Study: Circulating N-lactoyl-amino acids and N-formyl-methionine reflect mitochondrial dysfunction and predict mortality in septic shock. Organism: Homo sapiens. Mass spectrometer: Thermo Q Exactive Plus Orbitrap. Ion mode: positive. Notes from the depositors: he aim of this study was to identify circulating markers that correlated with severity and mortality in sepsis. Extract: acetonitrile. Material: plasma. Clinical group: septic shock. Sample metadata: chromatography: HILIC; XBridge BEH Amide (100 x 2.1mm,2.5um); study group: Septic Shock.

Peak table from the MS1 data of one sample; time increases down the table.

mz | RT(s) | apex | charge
955.904 | 366 | 4.0e5 | -
774.857 | 366 | 3.5e5 | -
451.906 | 366 | 3.2e5 | -
481.916 | 366 | 3.0e5 | -
520.945 | 366 | 2.7e5 | -
469.936 | 366 | 2.7e5 | -
516.868 | 366 | 2.5e5 | -
832.900 | 367 | 1.1e6 | -
533.909 | 367 | 9.8e5 | -
738.917 | 367 | 9.4e5 | -
264.119 | 367 | 8.6e5 | -
104.957 | 367 | 8.1e5 | -
182.115 | 367 | 7.3e5 | -
914.904 | 367 | 6.4e5 | -
75.444 | 367 | 4.1e5 | -
684.925 | 367 | 4.1e5 | -
106.972 | 367 | 3.7e5 | -
788.935 | 367 | 3.5e5 | -
482.907 | 367 | 3.1e5 | -
967.886 | 367 | 3.0e5 | -
510.936 | 367 | 2.2e5 | -
870.938 | 367 | 2.1e5 | -
779.918 | 369 | 9.6e5 | -
646.912 | 369 | 5.9e5 | -
996.907 | 369 | 4.5e5 | -
646.937 | 369 | 1.8e5 | -
704.954 | 370 | 1.2e6 | 1
633.454 | 370 | 1.1e6 | 2
715.457 | 370 | 1.0e6 | -
128.949 | 370 | 9.9e5 | -
674.456 | 370 | 9.4e5 | -
931.943 | 370 | 9.3e5 | -
551.451 | 370 | 9.0e5 | -
87.977 | 370 | 9.0e5 | -
960.965 | 370 | 8.9e5 | -
826.481 | 370 | 8.4e5 | -
902.923 | 370 | 6.8e5 | -
269.022 | 370 | 6.8e5 | -
809.441 | 370 | 6.7e5 | 2
768.440 | 370 | 6.4e5 | -
105.004 | 370 | 6.1e5 | -
351.020 | 370 | 5.8e5 | -
272.007 | 370 | 5.6e5 | -
810.917 | 370 | 5.1e5 | -
522.431 | 370 | 5.1e5 | -
542.927 | 370 | 4.9e5 | -
187.009 | 370 | 4.4e5 | -
873.902 | 370 | 3.8e5 | -
269.031 | 370 | 3.8e5 | -
434.984 | 370 | 3.8e5 | -
739.417 | 370 | 3.6e5 | -
821.420 | 370 | 3.6e5 | -
780.420 | 370 | 3.3e5 | -
212.972 | 370 | 2.9e5 | -
308.990 | 370 | 2.9e5 | -
518.015 | 370 | 2.9e5 | -
648.891 | 370 | 2.6e5 | -
105.042 | 370 | 2.6e5 | -
447.109 | 370 | 2.4e5 | -
598.991 | 370 | 2.4e5 | -
169.980 | 370 | 2.3e5 | -
766.928 | 370 | 2.2e5 | -
96.329 | 370 | 2.1e5 | -
360.947 | 370 | 1.9e5 | -
105.065 | 370 | 1.9e5 | -
855.001 | 371 | 1.1e6 | -
660.964 | 371 | 1.1e6 | -
972.945 | 371 | 1.1e6 | -
861.922 | 371 | 1.0e6 | -
720.015 | 371 | 1.0e6 | -
350.979 | 371 | 1.0e6 | -
510.450 | 371 | 8.2e5 | -
697.915 | 371 | 7.7e5 | -
797.459 | 371 | 7.0e5 | 2
742.967 | 371 | 6.7e5 | -
814.500 | 371 | 6.4e5 | -
294.939 | 371 | 6.0e5 | -
727.438 | 371 | 6.0e5 | 2
469.448 | 371 | 5.2e5 | -
563.431 | 371 | 4.8e5 | -
850.441 | 371 | 4.8e5 | -
989.984 | 371 | 4.6e5 | -
932.445 | 371 | 4.4e5 | -
920.464 | 371 | 4.4e5 | -
706.933 | 371 | 4.0e5 | -
896.503 | 371 | 3.9e5 | -
597.512 | 371 | 3.8e5 | -
87.218 | 371 | 3.7e5 | -
186.967 | 371 | 2.8e5 | -
966.024 | 371 | 2.8e5 | -
824.969 | 371 | 2.8e5 | -
926.883 | 371 | 2.2e5 | -
524.952 | 371 | 2.1e5 | -
71.658 | 371 | 2.0e5 | -
128.937 | 371 | 1.8e5 | -
600.967 | 371 | 1.7e5 | -
123.003 | 371 | 1.6e5 | -
518.966 | 372 | 1.3e6 | -
732.498 | 372 | 1.2e6 | 2
919.963 | 372 | 1.1e6 | -
907.983 | 372 | 1.1e6 | -
351.024 | 372 | 1.1e6 | -
896.001 | 372 | 1.0e6 | -
820.920 | 372 | 1.0e6 | -
75.444 | 372 | 9.8e5 | -
638.011 | 372 | 9.5e5 | -
128.949 | 372 | 9.4e5 | -
592.452 | 372 | 9.1e5 | 2
350.984 | 372 | 8.8e5 | -
773.499 | 372 | 7.5e5 | 2
756.459 | 372 | 7.4e5 | 2
486.489 | 372 | 7.3e5 | -
802.018 | 372 | 7.2e5 | 2
686.436 | 372 | 6.3e5 | -
867.481 | 372 | 6.3e5 | -
78.107 | 372 | 6.2e5 | -
269.146 | 372 | 6.2e5 | -
855.501 | 372 | 5.6e5 | -
943.925 | 372 | 5.4e5 | -
884.022 | 372 | 5.4e5 | -
84.556 | 372 | 4.8e5 | -
978.004 | 372 | 4.7e5 | -
278.944 | 372 | 3.8e5 | -
457.467 | 372 | 3.6e5 | -
679.515 | 372 | 3.4e5 | -
575.977 | 372 | 3.3e5 | -
616.413 | 372 | 2.8e5 | -
93.667 | 372 | 2.7e5 | -
351.030 | 372 | 2.7e5 | -
108.249 | 372 | 2.5e5 | -
72.220 | 372 | 2.2e5 | -
686.929 | 372 | 2.0e5 | -
849.941 | 373 | 1.3e6 | -
785.479 | 373 | 1.2e6 | -
786.955 | 373 | 1.2e6 | 1
937.005 | 373 | 9.2e5 | -
228.022 | 373 | 9.0e5 | -
838.462 | 373 | 8.8e5 | -
268.853 | 373 | 6.7e5 | -
949.485 | 373 | 5.8e5 | 2
908.483 | 373 | 5.3e5 | -
950.960 | 373 | 4.9e5 | -
961.466 | 373 | 4.7e5 | -
937.504 | 373 | 4.7e5 | -
186.911 | 373 | 4.4e5 | -
891.443 | 373 | 4.3e5 | 2
645.435 | 373 | 4.3e5 | -
187.081 | 373 | 4.0e5 | -
761.520 | 373 | 3.7e5 | -
427.945 | 373 | 3.5e5 | -
973.448 | 373 | 3.4e5 | -
354.009 | 373 | 3.3e5 | -
638.513 | 373 | 3.0e5 | -
843.521 | 373 | 3.0e5 | -
698.417 | 373 | 2.8e5 | -
903.424 | 373 | 2.8e5 | -
990.486 | 373 | 2.6e5 | -
664.998 | 373 | 1.9e5 | -
80.769 | 373 | 1.9e5 | -
128.958 | 374 | 9.6e5 | -
105.005 | 374 | 5.0e5 | -
128.960 | 374 | 4.6e5 | -
564.909 | 374 | 3.9e5 | -
187.024 | 374 | 2.9e5 | -
129.004 | 374 | 2.6e5 | -
626.883 | 374 | 1.9e5 | -
128.974 | 374 | 1.3e5 | -
504.888 | 375 | 1.3e6 | -
438.916 | 375 | 1.1e6 | -
422.885 | 375 | 9.2e5 | -
400.903 | 375 | 4.6e5 | -
378.921 | 375 | 3.9e5 | -
98.058 | 375 | 1.3e5 | -
102.091 | 377 | 1.4e6 | -
160.133 | 377 | 1.3e6 | -
318.900 | 377 | 1.1e6 | -
225.035 | 377 | 1.1e6 | -
146.118 | 377 | 1.1e6 | -
140.068 | 377 | 1.0e6 | -
112.087 | 377 | 8.7e5 | -
296.918 | 377 | 7.3e5 | -
104.989 | 377 | 7.1e5 | -
286.101 | 377 | 6.7e5 | -
285.056 | 377 | 6.6e5 | -
356.913 | 377 | 6.6e5 | -
219.027 | 377 | 4.8e5 | -
402.882 | 377 | 4.7e5 | -
380.874 | 377 | 3.8e5 | -
200.176 | 377 | 3.5e5 | -
208.939 | 377 | 2.9e5 | -
78.956 | 377 | 2.8e5 | -
212.936 | 377 | 1.8e5 | -
306.155 | 378 | 7.6e5 | -
464.996 | 378 | 7.4e5 | 1
192.074 | 378 | 6.5e5 | 1
486.978 | 378 | 5.7e5 | 1
463.016 | 378 | 5.6e5 | 1
173.129 | 378 | 5.6e5 | -
86.096 | 378 | 5.6e5 | -
561.076 | 378 | 4.6e5 | -
371.000 | 378 | 2.5e5 | -
280.092 | 378 | 2.4e5 | -
503.009 | 378 | 2.2e5 | -
568.981 | 378 | 2.0e5 | -
570.960 | 378 | 1.9e5 | -
548.978 | 378 | 1.8e5 | -
592.941 | 378 | 1.5e5 | -
545.019 | 378 | 1.4e5 | -
526.970 | 378 | 1.3e5 | -
334.186 | 378 | 1.1e5 | -
179.056 | 378 | 1.1e5 | -
372.995 | 378 | 9.2e4 | -
276.144 | 378 | 8.9e4 | -
546.999 | 378 | 8.5e4 | -
673.091 | 379 | 1.3e6 | 1
695.073 | 379 | 9.0e5 | 1
443.014 | 379 | 8.3e5 | -
539.095 | 379 | 6.5e5 | -
155.043 | 379 | 5.7e5 | -
151.048 | 379 | 5.5e5 | -
717.055 | 379 | 5.3e5 | 1
148.061 | 379 | 4.3e5 | -
441.034 | 379 | 3.8e5 | 1
152.032 | 379 | 3.6e5 | -
739.037 | 379 | 3.1e5 | 1
261.145 | 379 | 2.7e5 | -
222.080 | 379 | 2.5e5 | -
197.054 | 379 | 1.6e5 | -
78.765 | 379 | 1.3e5 | -
779.029 | 379 | 1.1e5 | -
261.108 | 379 | 1.1e5 | -
229.050 | 379 | 9.6e4 | -
288.088 | 379 | 9.6e4 | -
231.066 | 379 | 8.4e4 | -
142.035 | 379 | 7.7e4 | -
87.055 | 379 | 6.0e4 | -
330.098 | 379 | 5.2e4 | -
176.103 | 380 | 8.9e5 | 1
159.077 | 380 | 6.5e5 | -
159.113 | 380 | 3.2e5 | -
353.023 | 380 | 2.8e5 | -
165.051 | 380 | 2.7e5 | -
239.064 | 380 | 2.6e5 | -
189.087 | 380 | 2.4e5 | -
133.061 | 380 | 2.2e5 | -
375.005 | 380 | 2.2e5 | -
346.009 | 380 | 2.2e5 | -
109.060 | 380 | 2.0e5 | -
187.071 | 380 | 2.0e5 | -
217.155 | 380 | 1.5e5 | -
162.076 | 380 | 1.5e5 | -
120.066 | 380 | 1.5e5 | -
285.069 | 380 | 1.5e5 | -
263.056 | 380 | 1.2e5 | -
263.088 | 380 | 1.2e5 | -
261.077 | 380 | 1.1e5 | -
331.111 | 380 | 1.0e5 | -
259.061 | 380 | 9.9e4 | -
271.090 | 380 | 9.4e4 | -
82.052 | 380 | 8.4e4 | -
367.991 | 380 | 8.2e4 | -
209.073 | 380 | 7.1e4 | -
324.150 | 380 | 7.0e4 | -
381.079 | 381 | 8.4e5 | -
376.142 | 381 | 7.9e5 | -
185.032 | 381 | 2.3e5 | -
379.150 | 381 | 1.8e5 | -
258.110 | 381 | 1.7e5 | -
288.119 | 381 | 1.7e5 | -
278.124 | 381 | 1.2e5 | -
289.072 | 381 | 9.7e4 | -
845.001 | 381 | 7.6e4 | -
393.120 | 382 | 1.0e6 | -
129.066 | 382 | 5.1e5 | -
171.096 | 382 | 3.6e5 | -
194.033 | 382 | 3.4e5 | -
157.074 | 382 | 2.4e5 | -
359.124 | 382 | 2.2e5 | -
108.056 | 382 | 1.7e5 | -
392.116 | 382 | 1.7e5 | -
430.162 | 382 | 1.4e5 | -
263.124 | 382 | 9.5e4 | -
93.045 | 382 | 8.7e4 | -
535.074 | 382 | 7.5e4 | -
501.199 | 382 | 6.7e4 | -
264.090 | 382 | 6.3e4 | -
171.169 | 384 | 8.3e5 | -
274.910 | 384 | 6.0e5 | -
318.900 | 384 | 2.7e5 | -
340.882 | 384 | 2.4e5 | -
129.139 | 384 | 2.1e5 | -
296.918 | 384 | 1.9e5 | -
111.055 | 384 | 1.8e5 | -
97.040 | 384 | 9.2e4 | -
290.160 | 384 | 7.7e4 | -
162.113 | 385 | 1.1e6 | 1
76.076 | 385 | 1.8e5 | -
446.846 | 385 | 9.4e4 | -
301.039 | 385 | 8.8e4 | -
81.045 | 385 | 8.1e4 | -
422.885 | 385 | 7.7e4 | -
73.076 | 385 | 5.7e4 | -
257.075 | 386 | 4.3e5 | -
124.087 | 386 | 3.3e5 | 1
279.056 | 386 | 1.7e5 | -
257.062 | 386 | 1.4e5 | -
245.113 | 386 | 1.2e5 | -
285.120 | 386 | 9.5e4 | -
349.111 | 386 | 8.9e4 | -
288.004 | 386 | 7.2e4 | -
279.044 | 386 | 6.3e4 | -
213.048 | 386 | 5.9e4 | -
290.884 | 386 | 5.2e4 | -
372.190 | 387 | 1.2e6 | -
360.150 | 387 | 4.2e5 | 1
191.066 | 387 | 1.8e5 | -
371.187 | 387 | 1.6e5 | -
337.153 | 387 | 1.2e5 | -
527.159 | 387 | 1.1e5 | -
399.128 | 387 | 9.5e4 | -
164.920 | 389 | 8.9e4 | -
346.020 | 390 | 5.2e5 | -
365.203 | 390 | 1.9e5 | -
145.097 | 390 | 1.6e5 | -
368.002 | 390 | 1.3e5 | -
371.223 | 390 | 1.2e5 | -
298.053 | 391 | 9.1e5 | 1
101.071 | 391 | 2.9e5 | -
298.101 | 391 | 2.0e5 | -
93.065 | 391 | 2.0e5 | -
90.055 | 391 | 1.6e5 | -
132.077 | 391 | 8.2e4 | -
148.074 | 391 | 7.9e4 | -
135.096 | 391 | 7.5e4 | -
228.098 | 391 | 6.5e4 | -
84.045 | 392 | 1.3e6 | 1
137.983 | 392 | 7.5e5 | -
183.965 | 392 | 5.0e5 | -
102.055 | 392 | 3.8e5 | -
75.055 | 392 | 3.6e5 | -
133.028 | 392 | 3.5e5 | -
189.087 | 392 | 3.3e5 | -
364.171 | 392 | 2.9e5 | -
187.072 | 392 | 1.7e5 | -
286.104 | 392 | 1.4e5 | -
123.055 | 392 | 1.3e5 | -
88.039 | 392 | 1.3e5 | -
106.050 | 392 | 1.3e5 | -
146.027 | 392 | 1.3e5 | -
217.082 | 392 | 1.3e5 | -
213.087 | 392 | 1.0e5 | -
236.090 | 392 | 8.7e4 | -
214.032 | 392 | 7.2e4 | -
72.081 | 392 | 6.8e4 | -
194.103 | 392 | 6.5e4 | -
375.187 | 392 | 5.6e4 | -
96.044 | 392 | 5.2e4 | -
191.103 | 393 | 9.7e5 | -
132.066 | 393 | 9.3e5 | -
382.837 | 393 | 8.2e5 | -
241.070 | 393 | 7.5e5 | 2
205.118 | 393 | 7.3e5 | 1
257.933 | 393 | 3.6e5 | -
502.787 | 393 | 3.1e5 | -
144.982 | 393 | 2.7e5 | -
240.906 | 393 | 2.7e5 | -
435.017 | 393 | 2.3e5 | 1
264.884 | 393 | 2.2e5 | -
144.935 | 393 | 2.1e5 | -
330.599 | 393 | 2.1e5 | 2
205.082 | 393 | 2.1e5 | -
158.913 | 393 | 2.0e5 | -
278.862 | 393 | 1.8e5 | -
238.092 | 393 | 1.8e5 | -
413.035 | 393 | 1.8e5 | -
524.769 | 393 | 1.6e5 | -
114.055 | 393 | 1.6e5 | -
309.130 | 393 | 1.5e5 | 1
456.999 | 393 | 1.5e5 | 1
622.736 | 393 | 1.5e5 | -
171.076 | 393 | 1.4e5 | -
274.093 | 393 | 1.1e5 | -
398.811 | 393 | 1.0e5 | -
292.103 | 393 | 8.8e4 | -
384.832 | 393 | 8.6e4 | -
192.050 | 393 | 8.4e4 | -
250.988 | 393 | 7.5e4 | -
89.035 | 393 | 7.1e4 | -
250.038 | 393 | 6.9e4 | -
128.071 | 393 | 6.8e4 | -
134.118 | 393 | 6.6e4 | -
242.067 | 393 | 6.5e4 | -
214.090 | 393 | 6.1e4 | -
119.086 | 393 | 5.7e4 | -
204.098 | 393 | 5.3e4 | -
243.134 | 393 | 5.2e4 | -
143.118 | 395 | 1.2e6 | 1
102.091 | 395 | 7.2e5 | -
284.870 | 395 | 6.1e5 | -
129.066 | 395 | 4.8e5 | -
